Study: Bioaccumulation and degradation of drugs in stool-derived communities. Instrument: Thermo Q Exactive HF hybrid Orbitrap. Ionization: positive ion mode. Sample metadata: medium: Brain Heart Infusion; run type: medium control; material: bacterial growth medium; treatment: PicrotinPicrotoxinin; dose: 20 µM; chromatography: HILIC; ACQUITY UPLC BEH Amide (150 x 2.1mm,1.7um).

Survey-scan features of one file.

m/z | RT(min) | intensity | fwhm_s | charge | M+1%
244.2020 | 1.89 | 3.4e5 | 2 | - | -
521.2241 | 1.89 | 3.3e5 | 2 | - | -
341.1711 | 1.89 | 3.2e5 | 4 | - | -
90.0553 | 1.90 | 4.1e6 | 5 | - | -
542.2826 | 1.90 | 1.1e6 | 3 | 1 | 27
378.2392 | 1.90 | 9.8e5 | 5 | 1 | 24
310.2125 | 1.90 | 9.1e5 | 2 | - | -
231.1339 | 1.90 | 8.8e5 | 9 | - | -
489.3076 | 1.90 | 8.6e5 | 4 | 1 | 30
398.2398 | 1.90 | 7.5e5 | 4 | - | -
413.2395 | 1.90 | 4.1e5 | 5 | - | -
651.3714 | 1.90 | 4.1e5 | 2 | - | -
325.1871 | 1.90 | 4.0e5 | 3 | - | -
505.2295 | 1.90 | 2.4e6 | 3 | 1 | 24
275.1027 | 1.90 | 1.1e6 | 3 | - | -
264.1132 | 1.90 | 9.6e5 | 2 | - | -
155.0815 | 1.90 | 9.3e5 | 3 | - | -
305.1496 | 1.90 | 8.6e5 | 2 | - | -
219.1128 | 1.90 | 4.7e5 | 5 | - | -
129.0660 | 1.90 | 3.7e5 | 11 | - | -
126.0776 | 1.90 | 3.7e5 | 2 | - | -
299.1966 | 1.90 | 3.5e5 | 4 | - | -
84.0812 | 1.91 | 3.3e6 | 2 | - | -
269.1860 | 1.91 | 3.3e6 | 6 | 1 | 16
271.1438 | 1.91 | 1.0e6 | 2 | - | -
568.2980 | 1.91 | 8.4e5 | 3 | 1 | 24
329.0431 | 1.91 | 7.4e5 | 6 | - | -
399.2238 | 1.91 | 7.1e5 | 6 | - | -
586.3814 | 1.91 | 7.0e5 | 3 | 1 | 37
347.1966 | 1.91 | 6.8e5 | 2 | - | -
590.2832 | 1.91 | 5.9e5 | 3 | 1 | 34
140.1070 | 1.91 | 5.9e5 | 3 | - | -
416.3233 | 1.91 | 5.6e5 | 4 | - | -
127.0868 | 1.91 | 4.8e5 | 4 | - | -
372.2129 | 1.91 | 4.8e5 | 3 | - | -
224.1282 | 1.91 | 4.7e5 | 5 | - | -
372.2240 | 1.91 | 4.2e5 | 3 | - | -
261.1445 | 1.91 | 3.8e5 | 7 | - | -
136.0758 | 1.91 | 3.7e5 | 3 | - | -
194.1177 | 1.91 | 3.7e5 | 5 | - | -
232.1543 | 1.92 | 2.1e6 | 3 | 1 | 14
324.2031 | 1.92 | 1.7e6 | 3 | 1 | 14
237.1598 | 1.92 | 1.4e6 | 4 | 1 | 18
324.0641 | 1.92 | 1.3e6 | 6 | - | -
501.2711 | 1.92 | 9.8e5 | 2 | - | -
455.3229 | 1.92 | 9.2e5 | 3 | 1 | 30
382.1835 | 1.92 | 7.2e5 | 2 | - | -
520.2407 | 1.92 | 7.1e5 | 2 | - | -
110.0603 | 1.92 | 6.5e5 | 3 | - | -
274.1761 | 1.92 | 6.2e5 | 5 | - | -
211.1077 | 1.92 | 6.1e5 | 5 | - | -
266.1864 | 1.92 | 5.7e5 | 3 | - | -
370.0697 | 1.92 | 5.1e5 | 5 | - | -
324.1290 | 1.92 | 5.1e5 | 4 | - | -
196.1446 | 1.92 | 4.3e5 | 3 | - | -
431.2651 | 1.92 | 4.0e5 | 5 | - | -
180.1131 | 1.92 | 3.9e5 | 4 | - | -
326.1711 | 1.92 | 3.9e5 | 7 | - | -
346.1974 | 1.92 | 3.9e5 | 6 | - | -
239.1501 | 1.92 | 3.6e5 | 4 | - | -
581.3657 | 1.92 | 3.3e5 | 3 | - | -
153.0407 | 1.92 | 2.1e6 | 2 | - | -
507.2817 | 1.92 | 1.8e6 | 3 | 1 | 29
479.2116 | 1.92 | 1.3e6 | 3 | 1 | 24
169.2572 | 1.92 | 1.1e6 | 2 | - | -
270.1449 | 1.92 | 9.1e5 | 5 | - | -
68.1300 | 1.92 | 7.3e5 | 3 | - | -
66.1159 | 1.92 | 6.9e5 | 2 | - | -
113.0712 | 1.92 | 6.6e5 | 3 | - | -
511.1488 | 1.92 | 5.8e5 | 4 | - | -
230.1154 | 1.92 | 5.4e5 | 4 | - | -
275.1390 | 1.92 | 4.5e5 | 8 | - | -
312.1300 | 1.92 | 4.5e5 | 3 | - | -
134.0714 | 1.93 | 1.8e6 | 3 | - | -
128.1071 | 1.93 | 1.6e6 | 4 | - | -
203.0485 | 1.93 | 7.2e5 | 4 | - | -
188.1393 | 1.93 | 4.6e5 | 3 | - | -
406.1972 | 1.93 | 4.3e5 | 2 | - | -
449.2008 | 1.93 | 4.3e5 | 3 | - | -
133.0721 | 1.93 | 4.2e5 | 3 | - | -
337.2236 | 1.93 | 4.0e5 | 3 | - | -
265.1181 | 1.93 | 3.7e5 | 5 | - | -
554.2136 | 1.93 | 3.3e5 | 3 | - | -
365.1821 | 1.94 | 3.7e6 | 3 | 1 | 17
222.1714 | 1.94 | 3.4e6 | 2 | 1 | 10
190.1074 | 1.94 | 1.8e6 | 10 | 1 | 10
206.0846 | 1.94 | 1.8e6 | 3 | - | -
427.2188 | 1.94 | 1.6e6 | 4 | 1 | 21
264.1343 | 1.94 | 1.5e6 | 6 | 1 | 16
479.2618 | 1.94 | 1.1e6 | 3 | - | -
287.1713 | 1.94 | 1.0e6 | 4 | - | -
165.1023 | 1.94 | 9.3e5 | 4 | - | -
366.2021 | 1.94 | 8.3e5 | 2 | - | -
62.7869 | 1.94 | 7.6e5 | 2 | - | -
252.1473 | 1.94 | 7.2e5 | 2 | - | -
573.3035 | 1.94 | 5.6e5 | 2 | - | -
144.1019 | 1.94 | 5.3e5 | 18 | - | -
114.0552 | 1.94 | 5.3e5 | 7 | - | -
141.0659 | 1.94 | 5.0e5 | 5 | - | -
62.7879 | 1.94 | 4.9e5 | 3 | - | -
103.0545 | 1.94 | 4.4e5 | 3 | - | -
322.1874 | 1.94 | 4.3e5 | 3 | - | -
225.1597 | 1.94 | 3.6e5 | 8 | - | -
138.0914 | 1.94 | 3.9e6 | 3 | 1 | 8
473.2763 | 1.94 | 3.0e6 | 4 | - | -
203.1027 | 1.94 | 2.6e6 | 5 | 1 | 9
544.2405 | 1.94 | 2.0e6 | 3 | 1 | 27
205.0642 | 1.94 | 1.8e6 | 3 | - | -
115.0868 | 1.94 | 6.5e5 | 4 | - | -
89.0601 | 1.94 | 4.7e5 | 22 | - | -
146.1288 | 1.94 | 4.5e5 | 3 | - | -
641.3293 | 1.94 | 4.4e5 | 3 | - | -
228.1344 | 1.94 | 4.1e5 | 4 | - | -
339.1666 | 1.94 | 3.8e5 | 5 | - | -
91.0546 | 1.94 | 3.6e5 | 7 | - | -
588.3758 | 1.94 | 3.5e5 | 3 | - | -
332.1816 | 1.94 | 3.3e5 | 3 | - | -
125.0711 | 1.95 | 4.0e6 | 4 | 1 | 7
118.0653 | 1.95 | 2.4e6 | 9 | - | -
303.1703 | 1.95 | 2.3e6 | 5 | 1 | 18
262.0975 | 1.95 | 1.7e6 | 2 | 1 | 21
242.1862 | 1.95 | 1.4e6 | 2 | - | -
392.2545 | 1.95 | 1.2e6 | 3 | 1 | 30
475.2927 | 1.95 | 1.1e6 | 5 | 1 | 27
151.0866 | 1.95 | 9.3e5 | 3 | - | -
295.1289 | 1.95 | 9.1e5 | 4 | - | -
90.0916 | 1.95 | 7.4e5 | 2 | - | -
604.3341 | 1.95 | 6.6e5 | 3 | 1 | 32
194.1288 | 1.95 | 6.6e5 | 3 | - | -
574.2863 | 1.95 | 5.2e5 | 2 | - | -
443.3234 | 1.95 | 4.7e5 | 5 | - | -
338.1825 | 1.95 | 4.4e5 | 2 | - | -
259.1441 | 1.95 | 3.9e5 | 2 | - | -
330.1813 | 1.95 | 3.9e5 | 4 | - | -
572.3656 | 1.95 | 3.8e5 | 2 | - | -
257.1497 | 1.95 | 3.6e5 | 8 | - | -
119.0898 | 1.95 | 3.6e5 | 25 | - | -
248.1604 | 1.95 | 3.6e5 | 4 | - | -
374.1824 | 1.95 | 3.5e5 | 2 | - | -
586.3597 | 1.95 | 3.3e5 | 2 | - | -
60.0643 | 1.96 | 1.9e6 | 9 | - | -
221.1033 | 1.96 | 1.6e6 | 2 | - | -
230.1863 | 1.96 | 5.0e5 | 3 | - | -
248.1395 | 1.96 | 4.9e5 | 6 | - | -
245.1285 | 1.96 | 4.9e5 | 6 | - | -
193.0972 | 1.96 | 4.8e5 | 4 | - | -
428.2501 | 1.96 | 4.1e5 | 3 | - | -
225.0845 | 1.96 | 3.8e5 | 3 | - | -
342.1809 | 1.96 | 3.2e5 | 4 | - | -
175.0866 | 1.96 | 2.0e6 | 2 | - | -
172.1081 | 1.96 | 2.0e6 | 2 | - | -
239.1754 | 1.96 | 1.6e6 | 2 | 1 | 16
60.0580 | 1.96 | 6.7e5 | 9 | - | -
184.0968 | 1.96 | 5.6e5 | 2 | - | -
318.2176 | 1.96 | 4.6e5 | 3 | - | -
275.1602 | 1.96 | 4.3e5 | 5 | - | -
150.0662 | 1.96 | 4.3e5 | 2 | - | -
313.1547 | 1.97 | 1.3e6 | 3 | 1 | 24
221.0921 | 1.97 | 1.0e6 | 4 | - | -
215.0485 | 1.97 | 9.9e5 | 5 | - | -
390.1760 | 1.97 | 5.7e5 | 2 | - | -
259.1036 | 1.97 | 5.7e5 | 2 | - | -
84.0560 | 1.97 | 5.5e5 | 2 | - | -
280.9956 | 1.97 | 4.4e5 | 5 | - | -
218.0924 | 1.97 | 3.7e5 | 3 | - | -
75.0688 | 1.97 | 3.7e5 | 2 | - | -
377.2268 | 1.98 | 2.7e6 | 6 | 1 | 17
211.1191 | 1.98 | 1.2e6 | 2 | - | -
298.1146 | 1.98 | 1.1e6 | 3 | - | -
117.1025 | 1.98 | 8.5e5 | 3 | - | -
283.1288 | 1.98 | 6.8e5 | 3 | - | -
246.1336 | 1.98 | 4.5e5 | 5 | - | -
208.1556 | 1.98 | 4.1e5 | 2 | - | -
169.0972 | 1.98 | 4.4e6 | 2 | - | -
402.3076 | 1.98 | 2.4e6 | 3 | 1 | 17
200.0918 | 1.98 | 2.3e6 | 3 | - | -
109.0763 | 1.98 | 1.6e6 | 3 | - | -
299.1965 | 1.98 | 1.4e6 | 3 | 1 | 15
552.3755 | 1.98 | 1.1e6 | 6 | 1 | 32
147.0552 | 1.98 | 9.6e5 | 2 | - | -
138.1026 | 1.98 | 9.2e5 | 2 | - | -
554.3300 | 1.98 | 8.8e5 | 4 | - | -
177.1386 | 1.98 | 6.1e5 | 2 | - | -
313.1434 | 1.98 | 5.9e5 | 33 | - | -
213.1597 | 1.98 | 5.0e5 | 7 | - | -
158.0924 | 1.98 | 4.9e5 | 2 | - | -
160.1333 | 1.98 | 4.8e5 | 5 | - | -
249.0905 | 1.98 | 4.4e5 | 5 | - | -
434.2766 | 1.98 | 3.7e5 | 9 | - | -
512.2872 | 1.98 | 3.7e5 | 6 | - | -
152.0820 | 1.98 | 3.3e5 | 4 | - | -
760.4237 | 1.98 | 3.3e5 | 4 | - | -
285.1346 | 1.99 | 4.2e6 | 2 | 1 | 21
264.1707 | 1.99 | 2.6e6 | 3 | 1 | 19
303.1340 | 1.99 | 1.2e6 | 2 | - | -
473.3446 | 1.99 | 7.6e5 | 2 | - | -
519.2620 | 1.99 | 4.6e5 | 3 | - | -
184.1445 | 1.99 | 4.3e5 | 3 | - | -
309.2033 | 1.99 | 4.1e5 | 3 | - | -
149.0234 | 1.99 | 4.0e5 | 25 | - | -
231.1450 | 1.99 | 3.4e5 | 2 | - | -
130.5142 | 1.99 | 3.4e5 | 2 | - | -
286.1551 | 1.99 | 3.2e5 | 2 | - | -
746.4197 | 2.00 | 4.3e6 | 2 | 1 | 49
131.0947 | 2.00 | 2.8e6 | 2 | - | -
252.1474 | 2.00 | 2.7e6 | 3 | - | -
62.7869 | 2.00 | 2.5e6 | 3 | - | -
62.7879 | 2.00 | 1.9e6 | 3 | - | -
169.0608 | 2.00 | 1.8e6 | 3 | - | -
594.3975 | 2.00 | 1.6e6 | 3 | 1 | 27
186.0873 | 2.00 | 1.3e6 | 3 | - | -
176.0918 | 2.00 | 1.2e6 | 6 | - | -
100.0509 | 2.00 | 9.0e5 | 3 | - | -
99.0556 | 2.00 | 8.9e5 | 3 | - | -
625.3669 | 2.00 | 8.3e5 | 3 | - | -
110.0715 | 2.00 | 7.5e5 | 3 | - | -
351.0752 | 2.00 | 6.9e5 | 3 | - | -
241.1544 | 2.00 | 6.1e5 | 3 | - | -
541.3349 | 2.00 | 6.0e5 | 3 | 1 | 41
839.5228 | 2.00 | 4.3e5 | 2 | 1 | 71
219.1241 | 2.00 | 4.3e5 | 3 | - | -
137.1415 | 2.00 | 4.1e5 | 2 | - | -
291.1161 | 2.00 | 3.6e5 | 2 | - | -
366.2366 | 2.00 | 3.3e5 | 4 | - | -
370.2085 | 2.01 | 1.8e6 | 3 | - | -
196.0969 | 2.01 | 1.1e6 | 3 | - | -
273.1598 | 2.01 | 9.2e5 | 3 | - | -
626.3680 | 2.01 | 8.7e5 | 3 | - | -
252.1692 | 2.01 | 8.1e5 | 3 | - | -
273.1323 | 2.01 | 6.5e5 | 3 | - | -
534.2327 | 2.01 | 6.1e5 | 3 | - | -
550.1960 | 2.01 | 5.2e5 | 3 | - | -
198.1601 | 2.01 | 5.2e5 | 3 | - | -
442.3105 | 2.01 | 5.1e5 | 4 | - | -
81.0452 | 2.01 | 4.9e5 | 2 | - | -
871.4916 | 2.01 | 4.2e5 | 3 | 1 | 58
124.0672 | 2.01 | 3.7e5 | 3 | - | -
189.1022 | 2.01 | 3.7e5 | 2 | - | -
139.0866 | 2.01 | 4.6e6 | 3 | 1 | 9
200.1030 | 2.01 | 3.0e6 | 3 | - | -
740.4556 | 2.01 | 3.0e6 | 2 | 1 | 37
247.1189 | 2.01 | 1.6e6 | 2 | - | -
518.2588 | 2.01 | 1.5e6 | 3 | - | -
627.3172 | 2.01 | 1.2e6 | 2 | 1 | 33
333.1809 | 2.01 | 1.1e6 | 3 | - | -
210.1125 | 2.01 | 1.1e6 | 4 | - | -
671.4125 | 2.01 | 7.6e5 | 3 | 1 | 38
572.3442 | 2.01 | 6.6e5 | 2 | - | -
429.3073 | 2.01 | 6.2e5 | 4 | - | -
128.0707 | 2.01 | 5.2e5 | 23 | - | -
588.4334 | 2.01 | 5.1e5 | 2 | - | -
271.1442 | 2.01 | 4.7e5 | 3 | - | -
215.1027 | 2.01 | 4.3e5 | 4 | - | -
390.2233 | 2.01 | 4.2e5 | 5 | - | -
358.1871 | 2.01 | 3.6e5 | 2 | - | -
148.0604 | 2.01 | 3.5e5 | 7 | - | -
362.1935 | 2.02 | 1.4e6 | 3 | 1 | 14
239.1391 | 2.02 | 1.3e6 | 3 | - | -
310.1875 | 2.02 | 7.5e5 | 2 | - | -
217.1296 | 2.02 | 6.6e5 | 3 | - | -
221.1285 | 2.02 | 6.6e5 | 3 | - | -
116.1072 | 2.02 | 5.0e5 | 13 | - | -
283.1652 | 2.02 | 3.3e5 | 6 | - | -
223.0938 | 2.03 | 4.1e6 | 2 | - | -
419.2151 | 2.03 | 2.4e6 | 2 | 1 | 19
374.1711 | 2.03 | 1.1e6 | 4 | - | -
345.1107 | 2.03 | 6.5e5 | 3 | - | -
399.2240 | 2.03 | 5.3e5 | 3 | - | -
196.1081 | 2.03 | 3.8e5 | 2 | - | -
489.3648 | 2.03 | 3.7e6 | 2 | 1 | 26
303.2391 | 2.03 | 2.6e6 | 2 | 1 | 11
61.2958 | 2.03 | 1.8e6 | 3 | - | -
163.1231 | 2.03 | 1.3e6 | 2 | - | -
61.2968 | 2.03 | 1.3e6 | 3 | - | -
318.1378 | 2.03 | 1.2e6 | 7 | - | -
246.1833 | 2.03 | 1.1e6 | 3 | - | -
328.1657 | 2.03 | 1.1e6 | 2 | 1 | 27
584.3218 | 2.03 | 1.1e6 | 2 | - | -
127.0867 | 2.03 | 1.0e6 | 3 | - | -
561.3132 | 2.03 | 7.6e5 | 3 | - | -
267.1687 | 2.03 | 6.9e5 | 3 | - | -
207.1128 | 2.03 | 6.0e5 | 4 | - | -
199.0714 | 2.03 | 5.5e5 | 5 | - | -
113.0478 | 2.03 | 5.5e5 | 2 | - | -
453.2824 | 2.03 | 5.4e5 | 2 | - | -
165.1135 | 2.03 | 5.1e5 | 2 | - | -
644.4131 | 2.03 | 5.1e5 | 3 | - | -
152.0706 | 2.03 | 4.5e5 | 3 | - | -
717.4552 | 2.03 | 3.9e5 | 2 | - | -
216.0979 | 2.04 | 2.3e6 | 5 | - | -
327.2390 | 2.04 | 7.1e5 | 3 | - | -
158.0812 | 2.04 | 7.0e5 | 8 | - | -
531.3289 | 2.04 | 6.0e5 | 3 | - | -
692.3981 | 2.04 | 5.0e5 | 3 | - | -
233.0590 | 2.04 | 4.9e5 | 5 | - | -
137.0710 | 2.04 | 4.5e5 | 3 | - | -
240.1020 | 2.04 | 4.3e5 | 3 | - | -
301.1548 | 2.04 | 3.7e5 | 2 | - | -
228.1706 | 2.05 | 1.3e6 | 3 | - | -
348.1556 | 2.05 | 7.2e5 | 3 | - | -
166.1339 | 2.05 | 6.2e5 | 5 | - | -
332.2081 | 2.05 | 5.5e5 | 2 | - | -
322.7104 | 2.05 | 3.6e5 | 2 | - | -
241.1004 | 2.05 | 3.2e5 | 6 | - | -
378.2389 | 2.05 | 3.5e6 | 3 | 1 | 27
232.1182 | 2.05 | 1.4e6 | 4 | - | -
401.2759 | 2.05 | 9.3e5 | 4 | - | -
540.3756 | 2.05 | 9.3e5 | 3 | 1 | 32
436.2919 | 2.05 | 4.7e5 | 2 | - | -
417.2496 | 2.05 | 4.4e5 | 3 | - | -
225.1597 | 2.05 | 3.7e5 | 2 | - | -
323.2080 | 2.05 | 3.4e5 | 2 | - | -
228.1230 | 2.05 | 3.3e5 | 3 | - | -
60.0449 | 2.06 | 2.1e6 | 3 | - | -
343.2425 | 2.06 | 2.1e6 | 7 | 1 | 11
452.2505 | 2.06 | 2.0e6 | 5 | 1 | 25
498.3288 | 2.06 | 1.9e6 | 2 | 1 | 33
249.0905 | 2.06 | 1.6e6 | 2 | - | -
445.2446 | 2.06 | 1.3e6 | 4 | 2 | 49
496.3241 | 2.06 | 1.0e6 | 3 | - | -
303.1337 | 2.06 | 8.5e5 | 2 | - | -
392.1818 | 2.06 | 7.5e5 | 2 | - | -
101.0712 | 2.06 | 6.6e5 | 6 | - | -
491.2865 | 2.06 | 6.6e5 | 5 | 1 | 40
228.0978 | 2.06 | 6.2e5 | 2 | - | -
523.3605 | 2.06 | 6.0e5 | 2 | - | -
186.1125 | 2.06 | 4.3e5 | 5 | - | -
98.8298 | 2.06 | 4.1e5 | 4 | - | -
385.2085 | 2.06 | 3.9e5 | 5 | - | -
243.0798 | 2.06 | 3.9e5 | 3 | - | -
268.1292 | 2.07 | 2.1e6 | 2 | 1 | 16
131.1180 | 2.07 | 1.8e6 | 4 | - | -
213.1234 | 2.07 | 1.0e6 | 3 | - | -
324.1453 | 2.07 | 5.8e5 | 2 | - | -
684.3719 | 2.07 | 5.2e5 | 2 | - | -
429.2348 | 2.07 | 4.8e5 | 3 | - | -
435.2603 | 2.07 | 4.2e5 | 4 | - | -
174.1125 | 2.07 | 4.2e5 | 4 | - | -
301.2486 | 2.07 | 3.9e5 | 2 | - | -
316.1867 | 2.07 | 3.9e5 | 6 | - | -
635.3288 | 2.07 | 3.5e5 | 2 | - | -
212.1475 | 2.07 | 3.3e5 | 2 | - | -
194.0925 | 2.08 | 4.4e6 | 2 | 1 | 9
140.0706 | 2.08 | 2.8e6 | 2 | - | -
174.1237 | 2.08 | 1.4e6 | 3 | - | -
151.0866 | 2.08 | 1.1e6 | 2 | - | -
359.2079 | 2.08 | 8.0e5 | 2 | - | -
678.4189 | 2.08 | 5.4e5 | 3 | - | -
273.1445 | 2.08 | 5.3e5 | 2 | - | -
157.0972 | 2.08 | 4.8e5 | 2 | - | -
296.1969 | 2.08 | 3.7e5 | 5 | - | -
240.1231 | 2.08 | 3.7e5 | 2 | - | -
252.1092 | 2.08 | 3.5e5 | 2 | - | -
213.1058 | 2.08 | 3.5e5 | 2 | - | -
436.2193 | 2.08 | 3.4e5 | 2 | - | -
124.0871 | 2.08 | 3.9e6 | 8 | - | -
171.1128 | 2.08 | 3.4e6 | 2 | - | -
377.1457 | 2.08 | 2.7e6 | 2 | 1 | 19
113.0712 | 2.08 | 2.0e6 | 2 | - | -
441.3077 | 2.08 | 1.7e6 | 3 | - | -
210.1125 | 2.08 | 1.7e6 | 3 | - | -
155.1179 | 2.08 | 1.4e6 | 2 | - | -
239.0849 | 2.08 | 1.3e6 | 3 | - | -
319.1654 | 2.08 | 1.2e6 | 4 | 1 | 17
238.1186 | 2.08 | 1.2e6 | 2 | - | -
172.0968 | 2.08 | 1.2e6 | 3 | - | -
282.1924 | 2.08 | 1.1e6 | 2 | - | -
270.2177 | 2.08 | 1.0e6 | 2 | - | -
532.3135 | 2.08 | 8.8e5 | 3 | - | -
414.2234 | 2.08 | 8.2e5 | 3 | - | -
185.1285 | 2.08 | 8.1e5 | 2 | - | -
415.2916 | 2.08 | 8.0e5 | 5 | 1 | 28
154.1088 | 2.08 | 6.6e5 | 2 | - | -
106.0866 | 2.08 | 6.5e5 | 3 | - | -
172.1080 | 2.08 | 6.2e5 | 4 | - | -
408.2493 | 2.08 | 6.0e5 | 2 | - | -
126.0915 | 2.08 | 5.5e5 | 2 | - | -
708.4296 | 2.08 | 5.4e5 | 2 | - | -
150.0662 | 2.08 | 4.4e5 | 3 | - | -
355.1867 | 2.08 | 4.2e5 | 6 | - | -
459.2635 | 2.08 | 4.1e5 | 3 | - | -
411.2241 | 2.08 | 3.5e5 | 2 | - | -
154.0863 | 2.08 | 3.3e5 | 2 | - | -
314.0918 | 2.09 | 3.7e6 | 2 | 1 | 12
273.1268 | 2.09 | 2.2e6 | 3 | 1 | 15
388.2919 | 2.09 | 1.3e6 | 3 | 1 | 21
337.2236 | 2.09 | 7.8e5 | 3 | - | -
143.1179 | 2.09 | 7.6e5 | 3 | - | -
90.0917 | 2.09 | 5.4e5 | 4 | - | -
539.2537 | 2.09 | 4.0e5 | 2 | - | -
288.1011 | 2.09 | 3.6e5 | 3 | - | -
176.1281 | 2.10 | 1.1e6 | 2 | - | -
252.1820 | 2.10 | 1.0e6 | 2 | - | -
304.2020 | 2.10 | 4.7e5 | 2 | - | -
147.0765 | 2.10 | 7.1e5 | 3 | - | -
218.1387 | 2.10 | 5.3e5 | 2 | - | -
205.0969 | 2.10 | 3.8e5 | 2 | - | -
244.1289 | 2.10 | 3.6e5 | 3 | - | -
238.1077 | 2.10 | 3.3e5 | 2 | - | -
485.3448 | 2.11 | 3.2e6 | 2 | 1 | 31
